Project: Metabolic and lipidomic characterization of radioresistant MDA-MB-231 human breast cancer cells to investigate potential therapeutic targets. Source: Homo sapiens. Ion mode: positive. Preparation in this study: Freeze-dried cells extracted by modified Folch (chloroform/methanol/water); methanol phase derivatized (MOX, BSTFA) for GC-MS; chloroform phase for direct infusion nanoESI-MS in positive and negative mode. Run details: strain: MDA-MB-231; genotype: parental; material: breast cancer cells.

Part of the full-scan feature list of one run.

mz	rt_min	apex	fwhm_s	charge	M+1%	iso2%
628.9	1.51	1.6e4	5	-	-	-
835.0	1.51	2.5e4	2	-	-	-
625.0	1.51	2.5e4	2	-	-	-
790.2	1.51	2.3e4	5	-	-	-
895.3	1.51	2.1e4	1	-	-	-
1038.1	1.51	2.0e4	3	-	-	-
833.5	1.51	2.0e4	6	-	-	-
642.2	1.51	1.8e4	4	-	-	-
1168.3	1.51	2.5e4	2	-	-	-
578.3	1.51	2.4e4	2	-	-	-
614.4	1.51	1.8e4	3	-	-	-
835.5	1.51	1.8e4	11	-	-	-
817.2	1.51	2.5e4	4	-	-	-
772.5	1.51	2.0e4	5	-	-	-
774.9	1.51	1.8e4	1	-	-	-
1098.5	1.51	1.8e4	1	-	-	-
613.9	1.51	1.7e4	2	-	-	-
805.4	1.51	2.4e4	3	-	-	-
835.9	1.51	2.3e4	4	-	-	-
985.3	1.51	2.1e4	6	-	-	-
704.3	1.51	2.0e4	7	-	-	-
626.9	1.52	3.0e4	14	-	-	-
720.9	1.52	2.3e4	3	-	-	-
734.5	1.52	3.1e4	3	-	-	-
590.8	1.52	2.6e4	5	-	-	-
986.3	1.52	2.2e4	3	-	-	-
537.1	1.52	2.0e4	4	-	-	-
703.3	1.52	2.0e4	7	-	-	-
599.2	1.52	1.9e4	3	-	-	-
616.2	1.52	1.9e4	1	-	-	-
795.8	1.52	1.8e4	3	-	-	-
632.6	1.52	1.6e4	4	-	-	-
718.5	1.52	2.7e4	4	-	-	-
790.6	1.52	2.1e4	2	-	-	-
1026.5	1.52	2.1e4	1	-	-	-
638.9	1.52	2.0e4	7	-	-	-
622.7	1.52	2.0e4	8	-	-	-
792.4	1.52	1.9e4	8	-	-	-
1072.3	1.52	1.7e4	7	-	-	-
585.4	1.52	1.6e4	2	-	-	-
641.1	1.52	2.1e4	6	-	-	-
680.1	1.52	1.7e4	4	-	-	-
794.5	1.52	1.7e4	6	-	-	-
895.6	1.52	2.4e4	5	-	-	-
608.0	1.52	2.4e4	3	-	-	-
613.0	1.52	2.4e4	16	-	-	-
1036.6	1.52	2.1e4	8	1	66	-
612.5	1.52	1.9e4	1	-	-	-
1036.0	1.53	1.9e4	1	-	-	-
608.2	1.53	3.4e4	8	-	-	-
733.5	1.53	2.8e4	5	-	-	-
706.5	1.53	2.6e4	10	1	69	-
774.3	1.53	2.1e4	6	-	-	-
783.6	1.53	2.0e4	5	-	-	-
945.0	1.53	1.7e4	4	-	-	-
826.3	1.53	1.6e4	2	-	-	-
758.1	1.53	2.7e4	3	-	-	-
810.6	1.53	2.6e4	5	-	-	-
640.7	1.53	2.1e4	3	-	-	-
684.1	1.53	1.8e4	1	-	-	-
822.9	1.53	2.6e4	7	-	-	-
794.5	1.53	2.5e4	1	-	-	-
821.3	1.53	2.4e4	2	-	-	-
823.2	1.53	2.3e4	1	-	-	-
790.8	1.53	2.3e4	3	-	-	-
775.5	1.53	2.3e4	5	-	-	-
834.9	1.53	2.2e4	11	-	-	-
1036.1	1.53	2.0e4	6	-	-	-
537.2	1.53	1.8e4	12	-	-	-
626.8	1.54	2.9e4	12	1	61	-
611.9	1.54	2.5e4	17	-	-	-
642.3	1.54	2.3e4	5	-	-	-
615.3	1.54	2.0e4	2	-	-	-
632.9	1.54	2.0e4	7	-	-	-
748.4	1.54	1.9e4	6	-	-	-
834.3	1.54	1.8e4	4	-	-	-
1055.7	1.54	1.7e4	8	1	92	-
808.5	1.54	2.4e4	4	-	-	-
824.7	1.54	2.1e4	11	-	-	-
799.7	1.54	2.1e4	3	-	-	-
631.0	1.54	2.0e4	6	-	-	-
813.6	1.54	1.8e4	3	-	-	-
580.9	1.54	1.7e4	10	-	-	-
759.8	1.54	2.9e4	4	-	-	-
606.8	1.54	2.3e4	7	-	-	-
1071.3	1.54	1.9e4	1	-	-	-
626.1	1.54	1.8e4	3	-	-	-
1168.5	1.54	2.1e4	3	1	94	-
504.5	1.54	2.0e4	5	-	-	-
792.6	1.54	2.0e4	2	-	-	-
616.5	1.54	1.9e4	4	-	-	-
895.8	1.54	2.7e4	7	-	-	-
776.2	1.54	1.8e4	1	-	-	-
825.1	1.55	2.8e4	3	-	-	-
815.2	1.55	2.4e4	4	-	-	-
593.4	1.55	2.3e4	8	-	-	-
625.5	1.55	2.0e4	5	-	-	-
579.9	1.55	1.9e4	7	-	-	-
1034.5	1.55	1.8e4	5	-	-	-
798.8	1.55	2.4e4	10	-	-	-
687.3	1.55	2.1e4	6	-	-	-
617.2	1.55	2.0e4	4	-	-	-
850.4	1.55	1.9e4	3	-	-	-
1019.4	1.55	1.8e4	2	-	-	-
641.6	1.55	1.7e4	3	-	-	-
826.7	1.55	1.6e4	1	1	74	-
522.6	1.55	2.1e4	1	-	-	-
806.3	1.55	1.8e4	4	-	-	-
1009.5	1.55	3.1e4	3	-	-	-
732.0	1.55	2.3e4	2	-	-	-
584.9	1.55	2.0e4	4	-	-	-
623.2	1.55	2.0e4	4	-	-	-
576.5	1.55	3.1e4	4	-	-	-
616.9	1.55	2.0e4	5	-	-	-
826.0	1.55	1.9e4	2	-	-	-
721.4	1.56	2.8e4	6	-	-	-
833.4	1.56	2.2e4	1	-	-	-
811.7	1.56	1.8e4	1	1	83	-
773.9	1.56	1.7e4	2	-	-	-
734.9	1.56	2.4e4	2	-	-	-
834.6	1.56	2.4e4	2	-	-	-
832.1	1.56	2.3e4	9	-	-	-
768.4	1.56	2.0e4	9	-	-	-
791.3	1.56	1.7e4	7	-	-	-
632.3	1.56	1.7e4	1	-	-	-
827.0	1.56	1.7e4	4	-	-	-
733.5	1.56	3.1e4	7	-	-	-
687.8	1.56	2.0e4	1	-	-	-
1035.2	1.56	1.9e4	8	-	-	-
631.3	1.56	1.8e4	1	-	-	-
944.0	1.56	1.7e4	1	1	65	-
798.7	1.56	2.3e4	11	-	-	-
793.3	1.56	2.0e4	5	-	-	-
763.1	1.56	1.9e4	4	-	-	-
806.4	1.56	1.8e4	11	-	-	-
821.7	1.56	1.7e4	3	-	-	-
777.3	1.56	1.7e4	3	-	-	-
1061.4	1.56	1.7e4	1	-	-	-
772.6	1.56	1.7e4	8	-	-	-
733.5	1.56	2.9e4	5	-	-	-
804.7	1.56	2.8e4	1	-	-	-
834.6	1.56	2.3e4	14	-	-	-
790.3	1.56	2.3e4	4	-	-	-
774.7	1.56	2.2e4	5	-	-	-
784.0	1.56	2.0e4	2	-	-	-
703.6	1.56	1.8e4	6	-	-	-
550.8	1.56	1.7e4	1	-	-	-
598.6	1.57	2.1e4	10	-	-	-
780.4	1.57	1.7e4	4	-	-	-
824.5	1.57	2.3e4	4	-	-	-
576.2	1.57	2.3e4	3	-	-	-
615.0	1.57	2.3e4	9	-	-	-
628.9	1.57	1.8e4	4	-	-	-
590.9	1.57	1.8e4	1	-	-	-
806.8	1.57	1.7e4	1	-	-	-
826.3	1.57	1.7e4	1	-	-	-
810.6	1.57	2.4e4	2	-	-	-
734.3	1.57	2.4e4	1	-	-	-
626.2	1.57	2.0e4	2	-	-	-
895.1	1.57	3.0e4	2	1	84	-
808.5	1.57	2.1e4	2	-	-	-
684.1	1.57	2.0e4	6	-	-	-
792.3	1.57	1.9e4	8	-	-	-
591.8	1.57	1.9e4	6	-	-	-
797.7	1.57	1.8e4	12	-	-	-
782.9	1.57	1.7e4	1	-	-	-
1055.9	1.57	1.7e4	1	-	-	-
550.3	1.57	1.7e4	1	-	-	-
985.4	1.57	2.5e4	8	-	-	-
808.8	1.57	2.4e4	2	-	-	-
817.7	1.57	2.3e4	4	-	-	-
590.8	1.57	2.2e4	16	-	-	-
575.7	1.57	2.2e4	4	-	-	-
690.4	1.57	1.8e4	5	-	-	-
1057.4	1.57	1.7e4	5	1	64	-
794.4	1.57	1.7e4	5	-	-	-
794.1	1.57	1.7e4	2	-	-	-
746.7	1.58	2.5e4	2	-	-	-
626.6	1.58	2.4e4	4	-	-	-
585.1	1.58	2.4e4	11	-	-	-
796.9	1.58	1.7e4	1	-	-	-
676.9	1.58	1.6e4	5	-	-	-
625.4	1.58	2.4e4	1	-	-	-
984.8	1.58	1.7e4	5	-	-	-
1042.8	1.58	1.7e4	4	-	-	-
944.2	1.58	1.7e4	1	-	-	-
609.7	1.58	2.7e4	6	-	-	-
816.6	1.58	2.5e4	6	-	-	-
796.7	1.58	2.3e4	9	-	-	-
594.4	1.58	3.2e4	2	-	-	-
816.0	1.58	2.4e4	7	-	-	-
575.9	1.58	2.0e4	7	-	-	-
822.1	1.58	2.0e4	6	-	-	-
1032.7	1.58	1.8e4	2	-	-	-
647.4	1.58	1.7e4	5	-	-	-
564.2	1.58	1.9e4	6	-	-	-
596.8	1.58	1.8e4	9	-	-	-
894.8	1.58	1.8e4	6	-	-	-
730.5	1.58	1.7e4	4	-	-	-
814.9	1.59	2.6e4	1	-	-	-
796.5	1.59	2.1e4	4	-	-	-
821.1	1.59	2.1e4	2	-	-	-
747.5	1.59	1.9e4	8	-	-	-
580.3	1.59	1.7e4	6	-	-	-
828.6	1.59	1.7e4	2	-	-	-
1071.9	1.59	2.5e4	1	-	-	-
895.6	1.59	2.1e4	16	-	-	-
758.1	1.59	1.8e4	1	-	-	-
817.2	1.59	2.9e4	3	-	-	-
1043.7	1.59	2.1e4	8	-	-	-
778.2	1.59	1.8e4	5	-	-	-
825.6	1.59	1.8e4	9	-	-	-
1031.0	1.59	1.7e4	1	-	-	-
1009.4	1.59	3.1e4	8	-	-	-
532.2	1.59	2.6e4	10	-	-	-
577.1	1.59	2.2e4	1	-	-	-
680.0	1.59	1.9e4	7	-	-	-
790.0	1.59	1.8e4	4	-	-	-
606.7	1.59	1.8e4	3	-	-	-
1080.7	1.59	1.6e4	2	-	-	-
1035.5	1.59	2.2e4	8	1	103	-
609.0	1.60	2.7e4	1	-	-	-
830.9	1.60	2.1e4	6	-	-	-
986.6	1.60	1.8e4	3	-	-	-
836.1	1.60	1.7e4	6	-	-	-
1070.8	1.60	1.7e4	6	1	102	-
746.6	1.60	3.3e4	10	1	63	-
563.5	1.60	2.6e4	1	-	-	-
985.3	1.60	2.5e4	5	-	-	-
564.1	1.60	2.1e4	7	-	-	-
686.0	1.60	2.0e4	6	-	-	-
1036.4	1.60	1.9e4	5	-	-	-
798.1	1.60	1.9e4	13	-	-	-
532.3	1.60	3.3e4	3	-	-	-
578.9	1.60	2.6e4	1	-	-	-
783.4	1.60	2.6e4	6	-	-	-
762.1	1.60	2.5e4	2	-	-	-
944.2	1.60	2.4e4	1	-	-	-
578.1	1.60	2.0e4	1	-	-	-
826.4	1.60	2.0e4	2	1	80	-
824.8	1.60	1.9e4	15	-	-	-
638.9	1.60	1.7e4	1	-	-	-
782.9	1.60	2.8e4	2	-	-	-
1037.6	1.60	2.2e4	2	-	-	-
703.4	1.60	2.1e4	8	-	-	-
719.5	1.60	1.7e4	10	-	-	-
748.0	1.60	1.6e4	1	-	-	-
817.3	1.61	2.6e4	8	-	-	-
774.5	1.61	2.5e4	2	-	-	-
896.7	1.61	2.0e4	3	-	-	-
1014.9	1.61	2.0e4	1	-	-	-
986.4	1.61	1.8e4	6	-	-	-
631.2	1.61	1.7e4	6	-	-	-
959.9	1.61	1.7e4	6	1	66	-
805.2	1.61	3.3e4	4	-	-	-
785.2	1.61	2.9e4	7	-	-	-
823.5	1.61	2.2e4	5	-	-	-
792.6	1.61	2.0e4	2	-	-	-
718.5	1.61	2.5e4	8	-	-	-
523.0	1.61	2.0e4	1	-	-	-
824.7	1.61	1.9e4	1	-	-	-
504.6	1.61	1.9e4	3	-	-	-
577.3	1.61	1.9e4	6	-	-	-
639.1	1.61	1.7e4	6	-	-	-
706.1	1.61	1.6e4	2	-	-	-
811.5	1.61	2.0e4	4	-	-	-
598.8	1.61	2.0e4	17	-	-	-
822.0	1.61	1.8e4	1	-	-	-
594.1	1.61	3.2e4	7	-	-	-
579.4	1.61	2.4e4	1	-	-	-
625.8	1.61	2.3e4	7	-	-	-
832.5	1.61	2.0e4	6	-	-	-
735.4	1.61	1.9e4	8	-	-	-
623.1	1.61	1.8e4	10	-	-	-
480.6	1.61	1.7e4	8	-	-	-
1037.7	1.61	1.6e4	3	-	-	-
1010.2	1.62	3.3e4	7	-	-	-
576.5	1.62	2.5e4	3	-	-	-
632.9	1.62	1.9e4	7	-	-	-
581.1	1.62	1.8e4	2	-	-	-
782.3	1.62	1.8e4	3	-	-	-
748.5	1.62	2.0e4	6	-	-	-
815.1	1.62	2.0e4	4	-	-	-
735.6	1.62	1.8e4	12	-	-	-
677.1	1.62	1.7e4	2	-	-	-
703.1	1.62	1.7e4	3	-	-	-
797.8	1.62	1.7e4	7	-	-	-
1055.9	1.62	1.7e4	4	-	-	-
1037.5	1.62	1.7e4	5	-	-	-
762.9	1.62	2.3e4	1	-	-	-
1015.6	1.62	2.0e4	1	-	-	-
522.7	1.62	1.7e4	11	-	-	-
480.6	1.62	1.7e4	6	-	-	-
614.1	1.62	1.6e4	5	-	-	-
734.6	1.62	3.2e4	4	-	-	-
1014.3	1.62	2.8e4	10	-	-	-
799.7	1.62	2.7e4	6	-	-	-
808.7	1.62	2.6e4	2	-	-	-
614.9	1.62	2.5e4	4	-	-	-
595.9	1.62	2.1e4	6	-	-	-
812.5	1.62	1.9e4	9	-	-	-
1041.4	1.62	1.7e4	6	1	84	-
821.3	1.63	3.1e4	4	-	-	-
626.2	1.63	2.5e4	4	1	64	-
633.5	1.63	1.9e4	1	-	-	-
1039.3	1.63	1.7e4	8	-	-	-
616.1	1.63	1.7e4	7	-	-	-
593.4	1.63	2.8e4	8	-	-	-
1035.7	1.63	2.2e4	8	-	-	-
522.4	1.63	1.9e4	10	-	-	-
628.4	1.63	1.9e4	3	-	-	-
631.0	1.63	1.8e4	6	-	-	-
591.1	1.63	1.7e4	3	-	-	-
828.0	1.63	1.6e4	3	-	-	-
627.1	1.63	2.4e4	7	-	-	-
782.8	1.63	2.2e4	1	-	-	-
606.5	1.63	2.1e4	6	-	-	-
623.4	1.63	1.7e4	3	-	-	-
808.5	1.63	2.6e4	7	-	-	-
719.9	1.63	2.4e4	2	-	-	-
834.1	1.63	1.9e4	1	-	-	-
747.5	1.63	1.9e4	4	-	-	-
769.5	1.63	1.8e4	3	-	-	-
813.5	1.63	1.7e4	6	-	-	-
758.2	1.63	2.7e4	3	-	-	-
1008.9	1.63	2.6e4	2	-	-	-
775.1	1.63	2.4e4	2	-	-	-
795.9	1.63	2.3e4	2	-	-	-
607.0	1.63	2.1e4	18	-	-	-
564.4	1.63	1.8e4	1	-	-	-
826.2	1.63	1.7e4	4	-	-	-
645.0	1.63	1.7e4	5	-	-	-
532.1	1.64	2.7e4	6	-	-	-
815.3	1.64	2.6e4	3	-	-	-
607.5	1.64	2.1e4	12	-	-	-
1169.5	1.64	2.0e4	2	1	75	-
834.7	1.64	2.1e4	23	-	-	-
577.7	1.64	1.9e4	2	-	-	-
584.6	1.64	1.9e4	3	-	-	-
1034.6	1.64	1.8e4	15	-	-	-
777.2	1.64	1.7e4	4	-	-	-
762.5	1.64	3.1e4	8	-	-	-
782.6	1.64	2.9e4	10	1	66	-
759.5	1.64	2.9e4	11	-	-	-
768.5	1.64	2.7e4	7	-	-	-
607.1	1.64	1.8e4	3	-	-	-
806.3	1.64	2.3e4	2	-	-	-
835.1	1.64	1.9e4	2	-	-	-
823.3	1.64	1.9e4	7	-	-	-
735.6	1.64	1.8e4	5	-	-	-
780.5	1.64	1.7e4	3	-	-	-
1014.2	1.64	2.6e4	8	-	-	-
1037.1	1.64	2.1e4	3	-	-	-
1042.0	1.64	1.8e4	2	-	-	-
508.7	1.65	3.2e4	3	1	29	-
624.6	1.65	2.7e4	7	-	-	-
815.7	1.65	2.6e4	10	-	-	-
504.6	1.65	2.2e4	5	-	-	-
833.0	1.65	2.2e4	13	-	-	-
809.3	1.65	1.9e4	8	-	-	-
591.0	1.65	1.9e4	2	-	-	-
1167.7	1.65	1.7e4	1	-	-	-
810.5	1.65	2.3e4	9	-	-	-
896.5	1.65	2.3e4	4	-	-	-
614.4	1.65	1.9e4	2	-	-	-
944.5	1.65	1.9e4	2	-	-	-
730.4	1.65	1.8e4	4	-	-	-
983.5	1.65	1.7e4	1	1	83	-
746.9	1.65	2.1e4	1	-	-	-
791.0	1.65	2.0e4	11	-	-	-
844.0	1.65	1.8e4	5	-	-	-
508.5	1.65	3.0e4	1	1	31	-
609.5	1.65	2.9e4	9	-	-	-
579.8	1.65	2.2e4	11	-	-	-
774.4	1.65	2.1e4	6	-	-	-
642.6	1.65	2.1e4	4	-	-	-
643.1	1.65	1.9e4	2	-	-	-
794.5	1.65	1.9e4	8	-	-	-
1071.2	1.65	1.7e4	2	-	-	-
799.8	1.66	3.1e4	9	-	-	-
612.0	1.66	3.0e4	8	-	-	-
578.0	1.66	2.7e4	8	-	-	-
986.0	1.66	1.9e4	7	-	-	-
680.4	1.66	1.8e4	1	-	-	-
614.7	1.66	1.8e4	2	-	-	-
822.9	1.66	2.6e4	4	1	54	-
615.0	1.66	2.3e4	16	-	-	-
783.5	1.66	2.3e4	12	-	-	-
812.7	1.66	2.1e4	5	-	-	-
1056.3	1.66	2.0e4	2	1	61	-
685.1	1.66	1.9e4	5	-	-	-
830.6	1.66	1.8e4	1	-	-	-
795.2	1.66	1.7e4	5	-	-	-
1042.5	1.66	1.7e4	3	-	-	-
1009.3	1.66	2.8e4	5	-	-	-
585.2	1.66	2.5e4	9	-	-	-
796.5	1.66	2.2e4	4	-	-	-
624.0	1.66	2.1e4	8	-	-	-
600.8	1.66	1.7e4	11	-	-	-
719.0	1.66	1.7e4	5	-	-	-
